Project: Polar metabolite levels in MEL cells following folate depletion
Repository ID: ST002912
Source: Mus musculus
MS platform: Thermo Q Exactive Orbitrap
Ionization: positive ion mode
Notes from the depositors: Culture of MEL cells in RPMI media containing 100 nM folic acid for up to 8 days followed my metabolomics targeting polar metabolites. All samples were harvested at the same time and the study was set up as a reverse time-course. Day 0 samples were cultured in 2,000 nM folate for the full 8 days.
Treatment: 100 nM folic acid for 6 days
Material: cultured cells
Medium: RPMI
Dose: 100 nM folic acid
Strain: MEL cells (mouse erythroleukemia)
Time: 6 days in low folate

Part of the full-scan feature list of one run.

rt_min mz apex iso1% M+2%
0.12 74.099 1.1e5 - -
0.24 73.076 4.1e5 - -
0.24 140.082 3.2e5 - -
0.24 101.071 1.9e5 - -
0.24 145.097 1.7e5 - -
0.24 152.082 1.3e5 - -
0.24 143.118 7.6e4 - -
0.24 141.066 5.7e4 - -
0.24 139.087 5.2e4 - -
0.34 169.134 5.1e4 - -
0.41 140.082 2.0e5 - -
0.41 246.134 7.8e4 - -
0.41 152.082 7.2e4 - -
0.41 138.066 5.4e4 - -
0.41 198.124 5.1e4 - -
0.44 73.076 3.1e5 - -
0.44 112.087 1.9e5 - -
0.44 122.071 1.4e5 - -
0.44 101.071 1.2e5 - -
0.44 126.103 8.0e4 - -
0.44 139.087 5.2e4 - -
0.59 137.082 1.2e5 - -
0.64 74.098 8.7e4 - -
0.66 864.799 5.3e4 - -
0.74 170.118 5.3e4 - -
0.84 137.082 1.1e5 - -
0.84 163.098 6.0e4 - -
0.84 179.093 5.2e4 - -
0.98 73.076 2.4e5 - -
0.98 101.071 9.7e4 - -
1.06 154.097 1.2e5 - -
1.06 152.082 7.4e4 - -
1.06 189.113 5.2e4 - -
1.08 74.060 5.6e4 - -
1.16 310.310 6.5e4 - -
1.16 236.164 5.2e4 - -
1.18 614.483 5.5e4 - -
1.26 257.153 6.7e4 - -
1.31 140.082 3.2e5 - -
1.31 112.087 2.4e5 - -
1.31 122.071 2.4e5 - -
1.31 73.076 2.2e5 - -
1.31 163.098 1.6e5 - -
1.31 152.082 1.1e5 - -
1.31 168.113 1.1e5 - -
1.31 139.087 8.1e4 - -
1.31 97.076 7.6e4 - -
1.31 216.124 6.9e4 - -
1.31 261.121 5.6e4 - -
1.38 238.199 5.7e4 - -
1.46 159.157 6.8e4 - -
1.48 211.180 6.6e4 - -
1.48 244.932 5.5e4 - -
1.51 73.076 4.5e5 - -
1.51 140.082 4.4e5 - -
1.51 137.082 4.4e5 - -
1.51 112.087 3.6e5 - -
1.51 122.071 3.3e5 - -
1.51 125.082 3.1e5 - -
1.51 151.097 2.5e5 - -
1.51 163.098 2.1e5 - -
1.51 101.071 2.1e5 - -
1.51 145.097 1.8e5 - -
1.51 152.082 1.6e5 - -
1.51 126.066 1.1e5 - -
1.51 182.190 6.4e4 - -
1.51 100.076 5.5e4 - -
1.51 141.066 5.1e4 - -
1.56 341.305 5.2e4 - -
1.58 869.372 7.0e5 - -
1.58 928.589 6.1e5 - -
1.58 387.289 5.4e5 30 -
1.58 862.558 5.1e5 - -
1.58 914.430 4.2e5 - -
1.58 363.289 1.9e5 - -
1.58 549.488 1.8e5 - -
1.58 337.274 1.1e5 - -
1.58 284.331 1.1e5 - -
1.58 280.162 9.3e4 - -
1.58 368.425 8.8e4 - -
1.60 749.529 7.7e5 - -
1.60 81.393 6.0e5 - -
1.60 930.604 5.6e5 - -
1.60 762.528 5.3e5 - -
1.60 734.497 5.0e5 - -
1.60 797.587 4.6e5 - -
1.60 663.453 4.5e5 55 -
1.60 237.196 4.1e5 - -
1.60 92.508 4.1e5 - -
1.60 599.504 2.8e5 - -
1.60 85.397 2.8e5 - -
1.60 311.258 2.0e5 - -
1.60 536.504 1.7e5 - -
1.60 314.148 1.4e5 - -
1.60 313.273 1.4e5 - -
1.60 465.377 1.3e5 - -
1.60 432.238 1.3e5 - -
1.61 429.372 2.7e5 25 -
1.63 78.503 7.6e5 - -
1.63 801.618 6.9e5 - -
1.63 880.585 6.8e5 62 -
1.63 799.603 5.4e5 - -
1.63 723.514 5.1e5 - -
1.63 878.569 4.9e5 - -
1.63 882.598 4.0e5 68 -
1.63 680.479 3.9e5 - -
1.63 548.427 2.8e5 - -
1.63 684.202 2.7e5 - -
1.63 538.163 2.1e5 - -
1.63 433.331 2.1e5 - -
1.63 538.520 2.0e5 19 -
1.63 85.621 1.9e5 - -
1.63 83.062 1.9e5 - -
1.63 388.254 1.5e5 - -
1.63 536.165 6.2e5 - -
1.65 828.552 6.7e5 44 -
1.65 862.629 6.1e5 - -
1.65 78.279 5.5e5 - -
1.65 820.582 5.5e5 62 -
1.65 464.373 5.3e5 - -
1.65 628.193 4.8e5 - -
1.65 90.066 4.3e5 - -
1.65 800.577 4.2e5 - -
1.65 736.491 3.6e5 - -
1.65 610.183 3.5e5 - -
1.65 714.507 3.0e5 - -
1.65 84.060 2.4e5 - -
1.65 826.593 2.4e5 - -
1.65 86.839 2.3e5 - -
1.65 81.617 2.2e5 - -
1.65 85.281 1.8e5 - -
1.65 320.317 1.3e5 - -
1.65 520.355 1.3e5 - -
1.65 370.221 1.3e5 - -
1.66 463.130 6.3e4 - -
1.66 519.405 5.7e4 37 -
1.68 793.555 7.7e5 - -
1.68 84.283 7.3e5 - -
1.68 726.541 7.1e5 56 -
1.68 754.572 5.9e5 - -
1.68 84.731 5.6e5 - -
1.68 87.287 5.4e5 - -
1.68 81.170 5.4e5 - -
1.68 184.074 5.0e5 - -
1.68 82.951 4.9e5 - -
1.68 83.067 4.6e5 - -
1.68 82.731 4.5e5 - -
1.68 812.518 4.3e5 - -
1.68 86.727 4.1e5 - -
1.68 819.572 4.1e5 - -
1.68 84.061 4.0e5 - -
1.68 87.063 4.0e5 - -
1.68 824.613 3.8e5 - -
1.68 842.661 3.5e5 - -
1.68 371.101 3.5e5 - -
1.68 790.572 3.4e5 - -
1.68 78.391 3.0e5 - -
1.68 85.842 2.8e5 - -
1.68 92.733 2.7e5 - -
1.68 537.166 2.7e5 - -
1.68 83.063 2.6e5 - -
1.68 459.291 2.6e5 - -
1.68 78.614 2.5e5 - -
1.68 79.837 2.3e5 - -
1.68 482.405 2.2e5 - -
1.68 496.420 1.8e5 - -
1.68 414.233 1.6e5 - -
1.68 539.165 1.5e5 - -
1.68 369.351 1.4e5 - -
1.68 421.232 1.7e5 - -
1.68 493.352 6.5e4 53 -
1.68 449.326 6.3e4 - -
1.68 478.350 5.3e4 - -
1.70 79.841 5.1e5 - -
1.70 702.540 5.0e5 - -
1.70 91.743 4.4e5 - -
1.70 78.615 4.3e5 - -
1.70 87.509 4.2e5 - -
1.70 802.592 3.8e5 - -
1.70 764.557 3.8e5 - -
1.70 75.389 3.8e5 - -
1.70 90.066 3.8e5 - -
1.70 115.075 3.7e5 - -
1.70 840.644 3.6e5 - -
1.70 822.598 3.6e5 - -
1.70 888.565 3.3e5 - -
1.70 85.398 3.1e5 - -
1.70 88.289 3.0e5 - -
1.70 417.357 2.7e5 - -
1.70 92.620 2.5e5 - -
1.70 297.082 2.3e5 - -
1.70 352.320 2.3e5 - -
1.70 471.340 2.2e5 - -
1.70 190.145 2.1e5 - -
1.70 456.334 1.9e5 - -
1.70 427.313 1.9e5 - -
1.70 85.957 1.7e5 - -
1.70 546.400 1.7e5 19 -
1.70 434.322 1.7e5 - -
1.70 485.356 1.6e5 - -
